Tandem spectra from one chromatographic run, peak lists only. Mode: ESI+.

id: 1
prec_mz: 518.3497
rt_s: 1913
mz: [135.1187, 283.1558, 288.0909, 309.2889, 323.2612, 328.1892, 334.3503, 342.2032, 344.0634, 351.2572, 441.2566, 446.1685, 508.3522, 516.4439]
intensity: [313, 333, 999, 686, 573, 413, 353, 380, 313, 793, 460, 340, 406, 533]

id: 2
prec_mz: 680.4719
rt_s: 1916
mz: [101.0571, 126.1325, 126.8854, 133.0888, 299.2896, 300.1968, 339.3155, 353.2950, 439.1844, 525.2966, 647.5114, 663.4658, 667.5185, 671.9575]
intensity: [311, 353, 353, 335, 999, 402, 402, 317, 317, 341, 390, 323, 396, 585]

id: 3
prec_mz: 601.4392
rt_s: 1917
mz: [113.0565, 117.0900, 133.0907, 265.1523, 296.1891, 313.3073, 314.3055, 344.2177, 353.2184, 357.3375, 397.2473, 406.2267, 591.3679, 599.4330]
intensity: [319, 413, 680, 340, 326, 999, 536, 348, 934, 695, 500, 319, 442, 558]

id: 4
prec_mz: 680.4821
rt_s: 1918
mz: [109.0962, 111.1110, 265.1625, 295.6821, 297.2749, 299.3286, 327.3313, 339.3236, 353.2136, 383.3450, 459.2755, 471.3984, 661.4212, 672.4952]
intensity: [551, 692, 628, 416, 429, 455, 480, 999, 532, 878, 442, 442, 557, 429]

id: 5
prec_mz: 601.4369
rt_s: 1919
mz: [133.0794, 265.1747, 287.2123, 309.1898, 313.3138, 341.7689, 357.3410, 358.3220, 397.2574, 415.2563, 463.3946, 472.2960, 480.8159, 503.3111]
intensity: [414, 336, 305, 545, 999, 358, 476, 384, 401, 476, 362, 532, 419, 284]

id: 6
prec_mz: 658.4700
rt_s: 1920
mz: [109.0938, 117.0996, 133.0821, 283.1718, 309.1862, 339.3254, 340.3331, 353.2164, 383.3427, 397.2409, 445.3870, 459.2761, 650.4578, 656.5308]
intensity: [349, 480, 993, 435, 343, 999, 468, 733, 666, 426, 464, 592, 394, 666]

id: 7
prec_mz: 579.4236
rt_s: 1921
mz: [97.0959, 117.0870, 133.0860, 299.2937, 309.1839, 311.2069, 313.3026, 314.3060, 353.2152, 357.3295, 371.2280, 485.2852, 570.9277, 577.4418]
intensity: [214, 375, 340, 841, 596, 224, 728, 259, 646, 999, 205, 312, 261, 221]

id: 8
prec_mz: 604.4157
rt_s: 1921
mz: [283.1748, 308.2358, 309.1780, 309.2744, 313.3007, 314.3105, 322.2380, 328.2014, 342.2631, 353.2140, 371.2201, 421.2309, 439.2498, 593.4064]
intensity: [417, 328, 461, 591, 999, 874, 437, 340, 376, 599, 356, 437, 332, 372]

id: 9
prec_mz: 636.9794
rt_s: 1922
mz: [117.0887, 283.2592, 284.2591, 291.2254, 309.2029, 311.2874, 312.3072, 349.2567, 407.2972, 465.3369, 482.3656, 523.3891, 623.4847, 634.4820]
intensity: [341, 999, 137, 345, 147, 637, 174, 274, 222, 205, 138, 158, 164, 150]

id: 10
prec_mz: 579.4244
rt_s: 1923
mz: [117.0880, 133.0847, 265.1609, 283.1763, 309.1906, 313.3080, 327.2001, 341.7721, 353.2140, 357.3348, 441.2659, 450.2603, 485.2995, 503.3033]
intensity: [326, 999, 322, 180, 433, 784, 247, 172, 409, 643, 165, 138, 145, 176]

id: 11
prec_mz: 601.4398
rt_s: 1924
mz: [101.0535, 117.0922, 133.0845, 265.1618, 283.1719, 313.3084, 314.3126, 327.1965, 353.2141, 357.3351, 397.2419, 415.2539, 472.2863, 529.3159]
intensity: [392, 271, 689, 337, 304, 999, 323, 241, 322, 566, 383, 228, 223, 227]

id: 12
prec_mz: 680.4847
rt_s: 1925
mz: [109.0941, 117.0888, 133.0854, 276.1572, 299.2921, 311.2998, 339.3150, 383.3528, 663.4608, 665.5593, 666.5527, 671.9706, 672.5785, 680.4779]
intensity: [443, 427, 999, 330, 657, 505, 832, 659, 842, 500, 342, 572, 345, 960]

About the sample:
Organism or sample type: Bacillus
Acquired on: micrOTOF-Q II
Sample: extract: ethyl acetate; setting: marine, Antarctica; material: bacterial culture extract; medium: A1 liquid medium; method: C18 reverse phase, ESI positive, micrOTOF-Q II; insecticidal activity class: C
Dataset: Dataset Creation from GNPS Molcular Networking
